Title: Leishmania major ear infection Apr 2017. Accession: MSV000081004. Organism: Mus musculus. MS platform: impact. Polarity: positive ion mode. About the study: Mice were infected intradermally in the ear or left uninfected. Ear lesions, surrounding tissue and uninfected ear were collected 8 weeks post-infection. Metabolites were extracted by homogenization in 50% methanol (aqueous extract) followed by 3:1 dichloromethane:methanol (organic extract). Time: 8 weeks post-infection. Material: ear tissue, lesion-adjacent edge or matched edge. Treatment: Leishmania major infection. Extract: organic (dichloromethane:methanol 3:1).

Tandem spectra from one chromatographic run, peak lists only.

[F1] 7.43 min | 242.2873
    95.012 14
    113.019 8
    119.093 8
    196.099 9
    227.090 16
    242.291 100

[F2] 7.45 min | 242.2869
    113.023 8
    116.914 10
    129.053 41
    133.029 14
    145.047 6
    213.247 6
    242.287 100

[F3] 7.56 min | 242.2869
    83.091 24
    108.067 51
    113.018 34
    129.054 100
    130.056 28
    131.034 32
    134.075 38
    145.051 31
    207.138 26

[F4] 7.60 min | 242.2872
    87.065 9
    114.023 15
    117.984 9
    129.051 14
    135.082 11
    155.041 7
    213.105 7
    227.142 10
    242.288 100

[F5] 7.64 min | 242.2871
    85.109 7
    100.118 6
    129.052 16
    134.054 8
    147.045 9
    159.049 10
    172.119 7
    178.038 10
    223.129 6
    242.285 100

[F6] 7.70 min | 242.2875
    77.013 12
    83.092 7
    112.040 4
    129.049 13
    133.027 10
    169.081 7
    200.127 7
    203.091 9
    242.287 100

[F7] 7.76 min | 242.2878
    95.012 8
    107.065 10
    109.085 15
    111.043 15
    113.021 11
    127.030 8
    129.054 15
    130.042 6
    131.049 12
    242.287 100

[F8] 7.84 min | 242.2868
    111.039 5
    112.045 9
    113.020 9
    127.033 10
    129.053 23
    130.052 13
    145.050 15
    158.079 11
    185.063 10
    225.149 11
    229.106 7
    242.285 100

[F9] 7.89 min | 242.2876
    100.029 4
    124.076 5
    129.056 11
    130.055 7
    131.049 7
    167.124 5
    242.286 100

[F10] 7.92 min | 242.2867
    81.074 7
    83.091 9
    85.111 9
    86.105 5
    93.075 5
    105.075 6
    113.025 10
    127.031 5
    129.053 4
    130.049 6
    147.086 9
    160.061 6
    203.098 6
    207.136 6
    223.161 6
    242.287 100

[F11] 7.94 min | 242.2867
    85.104 6
    121.079 7
    129.051 13
    150.081 8
    176.006 5
    242.285 100

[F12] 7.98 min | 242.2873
    113.012 11
    113.025 8
    115.062 8
    129.056 29
    160.098 8
    168.180 6
    185.090 7
    202.127 6
    207.114 5
    242.287 100

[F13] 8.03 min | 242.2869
    93.077 7
    111.050 11
    113.022 5
    129.022 6
    129.051 12
    130.049 4
    133.027 3
    138.109 7
    242.285 100

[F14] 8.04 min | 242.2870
    92.069 5
    95.012 6
    113.020 12
    145.050 6
    177.088 5
    223.166 13
    242.289 100

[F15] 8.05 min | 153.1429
    96.087 6
    109.092 10
    153.143 100

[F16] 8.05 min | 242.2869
    129.053 17
    133.025 7
    145.047 15
    147.042 4
    201.128 5
    225.137 8
    227.143 5
    242.286 100

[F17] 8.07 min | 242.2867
    84.064 6
    85.103 8
    121.086 7
    129.049 23
    130.054 7
    176.116 5
    181.098 6
    186.063 5
    190.092 3
    207.140 6
    223.155 6
    242.287 100

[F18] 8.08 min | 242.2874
    95.014 11
    97.035 6
    113.019 6
    129.052 28
    158.077 9
    160.094 13
    203.088 7
    206.062 13
    225.141 8
    242.289 100

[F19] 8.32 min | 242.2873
    78.017 9
    94.053 10
    113.022 8
    129.057 20
    147.013 6
    186.071 7
    225.145 5
    240.276 10
    242.291 100

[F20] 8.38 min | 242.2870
    85.107 7
    113.019 12
    129.054 3
    145.037 6
    166.035 6
    214.153 8
    223.169 5
    242.286 100

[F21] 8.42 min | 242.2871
    77.015 25
    95.011 7
    111.044 10
    113.018 26
    129.053 17
    133.030 7
    142.164 12
    143.043 10
    143.068 11
    158.099 5
    161.094 11
    185.098 16
    242.289 100

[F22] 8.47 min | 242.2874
    85.107 4
    110.038 6
    112.048 7
    113.024 6
    129.052 13
    130.054 7
    145.050 9
    225.112 5
    242.285 100

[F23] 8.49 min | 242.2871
    82.078 7
    95.018 10
    127.027 9
    129.038 9
    146.051 12
    155.041 4
    187.080 14
    223.173 6
    242.286 100

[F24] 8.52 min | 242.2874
    83.068 6
    85.107 8
    95.011 7
    96.024 7
    111.043 11
    113.024 6
    121.083 9
    129.053 7
    145.049 10
    242.288 100

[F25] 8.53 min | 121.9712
    80.947 39
    81.047 45
    82.078 100
    98.956 30
    121.970 93

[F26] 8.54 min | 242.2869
    85.111 10
    99.047 8
    107.017 11
    119.091 5
    129.032 7
    129.054 37
    130.059 11
    220.023 10
    242.287 100

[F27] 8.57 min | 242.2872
    81.077 7
    85.103 3
    95.009 6
    119.064 5
    127.037 7
    129.053 14
    145.049 5
    185.207 7
    242.286 100

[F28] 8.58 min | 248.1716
    83.067 5
    107.063 10
    124.093 100
    148.092 40
    165.118 12
    189.115 6
    206.149 6

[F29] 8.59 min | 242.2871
    79.027 18
    85.106 13
    91.053 17
    93.074 16
    95.014 15
    113.018 16
    129.053 100
    148.127 10
    155.896 11
    223.169 12
    226.112 15

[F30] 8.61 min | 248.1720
    83.069 13
    107.065 11
    124.092 100
    125.096 4
    134.106 4
    148.088 8
    165.117 13
    174.080 6
    206.142 5

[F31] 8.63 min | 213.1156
    121.085 9
    153.151 10
    187.090 11
    213.117 100

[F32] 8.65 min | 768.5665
    81.077 8
    83.092 10
    85.108 8
    86.104 36
    93.078 6
    95.091 12
    104.112 5
    105.076 9
    120.971 17
    124.945 5
    125.004 23
    143.014 5
    146.985 19
    164.014 18
    184.076 100
    185.082 5
    625.512 9
    627.537 10
    628.548 4
    707.521 5
    709.504 6
    766.567 6

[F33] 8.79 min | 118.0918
    74.946 11
    75.932 7
    76.940 100
    77.939 12
    94.921 9
    94.950 53
    94.970 12
    95.962 14
    96.946 9
    97.003 15
    102.095 12
    102.951 14
    104.946 29
    115.969 13
    118.092 57

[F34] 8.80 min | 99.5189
    74.943 12
    79.004 9
    79.027 15
    88.009 47
    89.030 11
    92.954 7
    93.964 8
    97.017 100
    98.014 32

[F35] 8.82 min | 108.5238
    84.012 29
    86.009 15
    87.011 19
    88.013 33
    89.008 13
    93.008 10
    93.959 10
    94.014 16
    97.016 100
    97.991 19
    98.013 14
    98.971 11
    102.953 9
    106.020 83
    107.017 14

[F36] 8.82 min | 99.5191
    74.941 5
    76.940 5
    77.004 8
    79.008 9
    87.985 5
    88.013 55
    89.010 10
    92.958 4
    94.948 8
    97.017 100
    98.014 36

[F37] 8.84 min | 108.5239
    80.056 8
    88.012 35
    88.030 10
    89.007 8
    92.955 5
    93.016 8
    96.017 16
    97.015 100
    98.014 12
    102.961 11
    106.021 68
    107.017 8

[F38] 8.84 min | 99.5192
    74.946 5
    77.009 16
    84.955 5
    88.012 36
    89.009 14
    92.955 18
    97.016 100
    97.961 5
    98.014 24

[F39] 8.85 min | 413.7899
    81.076 19
    86.104 100
    98.990 31
    110.982 23
    118.927 16
    125.006 57
    136.936 27
    154.947 29
    162.951 22
    163.021 43
    172.958 54
    190.966 55
    216.981 18
    319.198 19
    321.213 31
    337.204 54
    338.211 19
    339.225 63
    340.229 25
    341.238 18
    357.237 34
    359.249 23

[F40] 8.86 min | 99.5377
    74.945 9
    79.028 8
    84.009 13
    88.011 35
    88.028 10
    90.951 5
    92.961 9
    96.017 8
    97.016 100
    97.036 9
    98.012 8

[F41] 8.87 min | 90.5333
    79.025 94
    84.954 31
    87.011 100
    88.010 38
    88.032 94

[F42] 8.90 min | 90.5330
    78.008 58
    79.020 42
    86.027 51
    87.003 100
    88.007 19
    88.030 83

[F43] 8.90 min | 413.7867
    81.078 11
    86.104 42
    98.989 13
    104.113 11
    118.930 13
    125.005 38
    136.936 45
    154.946 41
    163.021 23
    172.955 34
    180.961 10
    184.077 14
    190.966 19
    198.971 15
    216.986 18
    321.214 12
    337.204 27
    338.212 10
    339.223 100
    340.228 12
    357.229 16
    359.254 10

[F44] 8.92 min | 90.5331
    75.500 6
    76.522 100
    78.507 5
    83.506 5
    85.509 7
    85.527 43
    87.011 19
    87.511 5
    87.525 5
    88.030 27

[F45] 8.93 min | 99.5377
    74.932 8
    74.946 31
    74.984 11
    77.002 8
    79.007 20
    79.029 7
    87.010 29
    88.011 45
    88.031 62
    88.052 9
    89.009 12
    90.936 7
    90.956 48
    92.943 9
    93.965 8
    96.013 28
    97.017 100
    98.013 37

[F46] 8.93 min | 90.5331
    76.940 22
    79.029 44
    87.011 59
    88.012 100
    88.029 93

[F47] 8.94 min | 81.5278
    76.523 100
    79.025 6

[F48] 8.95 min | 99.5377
    74.945 8
    87.010 40
    88.011 43
    88.032 13
    89.011 5
    90.954 13
    92.960 5
    93.009 9
    95.031 5
    96.016 74
    97.017 100
    98.015 21

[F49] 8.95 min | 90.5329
    74.947 7
    76.006 21
    79.025 18
    87.012 100
    88.031 49

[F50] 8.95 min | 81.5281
    76.523 100
    79.025 7

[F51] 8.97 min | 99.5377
    74.984 6
    79.025 17
    84.003 9
    87.011 100
    88.011 62
    88.028 30
    90.954 59
    92.954 11
    93.998 11
    94.947 7
    95.015 5
    96.016 78
    97.018 76
    97.039 15
    98.015 25

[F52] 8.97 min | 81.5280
    76.523 100
    77.523 4
    79.026 9

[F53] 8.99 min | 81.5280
    76.523 100
    77.527 6
    79.026 7

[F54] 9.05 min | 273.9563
    84.966 100
    85.972 15
    86.966 16
    102.977 30
    116.945 14
    130.940 20
    162.941 14
    164.923 15
    167.920 14
    168.915 16
    172.994 18
    176.943 20
    192.917 27
    200.946 18
    209.953 25
    210.953 20
    216.953 30
    217.957 14
    234.956 51
    251.920 16
    252.963 28
    270.936 14

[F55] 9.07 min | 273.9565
    84.967 100
    102.978 25
    125.078 12
    132.973 12
    148.949 18
    158.881 22
    164.923 12
    168.927 17
    178.903 11
    182.936 18
    194.956 24
    204.948 23
    210.952 12
    212.926 16
    226.900 11
    226.971 12
    231.157 15
    231.935 17
    234.958 15
    238.922 13
    241.915 12
    272.182 12

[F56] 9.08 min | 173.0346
    79.006 25
    80.999 22
    84.951 14
    84.968 35
    97.018 16
    99.009 100
    107.005 14
    107.957 15
    110.915 11
    117.022 15
    118.991 29
    122.024 79
    125.964 15
    127.003 15
    131.071 14
    132.009 45
    135.966 13
    136.977 16
    150.020 55
    155.999 12
    159.975 22
    161.952 11

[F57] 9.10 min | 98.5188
    76.016 5
    79.009 5
    86.015 4
    86.915 6
    87.011 100
    88.014 8
    88.032 4
    88.960 13
    89.965 6
    90.955 32
    95.010 5
    95.955 7
    96.017 87
    97.016 23

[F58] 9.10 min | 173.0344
    80.999 25
    83.985 10
    84.969 38
    88.018 19
    89.944 30
    90.909 22
    96.943 10
    97.015 35
    99.011 40
    104.016 19
    108.004 12
    108.921 11
    108.992 18
    116.980 10
    122.008 19
    122.026 100
    127.006 27
    131.942 12
    132.009 45
    139.971 25
    141.967 19
    150.020 41

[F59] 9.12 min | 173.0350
    81.000 40
    84.967 52
    88.022 13
    89.000 10
    89.947 11
    90.983 8
    97.011 11
    99.009 100
    104.014 26
    107.956 22
    108.921 12
    108.995 25
    112.963 10
    118.996 10
    122.024 70
    125.965 12
    127.000 22
    132.008 43
    148.957 10
    150.018 40
    153.967 8
    165.016 12

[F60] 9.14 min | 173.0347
    79.003 9
    80.999 18
    84.967 48
    98.975 8
    99.010 86
    104.011 18
    106.028 10
    108.993 30
    112.117 6
    122.004 9
    122.025 100
    124.977 8
    125.967 10
    127.005 22
    128.992 12
    130.974 10
    132.005 19
    140.964 12
    144.985 6
    145.019 8
    150.018 20
    157.045 8

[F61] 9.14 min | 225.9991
    74.942 15
    79.005 14
    84.962 19
    90.952 28
    101.953 17
    114.022 17
    116.978 49
    117.985 45
    118.949 56
    136.959 41
    149.971 14
    156.981 42
    159.003 20
    159.974 20
    163.946 21
    166.963 45
    168.943 18
    174.989 100
    178.979 37
    184.972 80
    192.999 24
    200.947 23

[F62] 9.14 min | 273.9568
    76.936 10
    84.968 33
    102.976 24
    107.067 9
    120.990 11
    169.936 8
    170.925 9
    186.919 10
    190.947 8
    210.949 13
    216.938 17
    222.917 14
    226.967 16
    230.932 8
    232.936 14
    234.955 100
    241.905 8
    248.924 7
    250.947 9
    252.963 27
    256.948 10
    263.956 11

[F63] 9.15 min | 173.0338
    79.006 15
    81.002 11
    88.020 34
    89.000 11
    97.014 34
    99.011 94
    101.981 11
    102.952 17
    104.013 42
    106.027 9
    107.954 9
    108.994 8
    122.023 100
    127.004 49
    130.972 13
    132.009 55
    132.908 10
    135.003 9
    135.911 9
    138.931 8
    141.946 8
    150.019 89
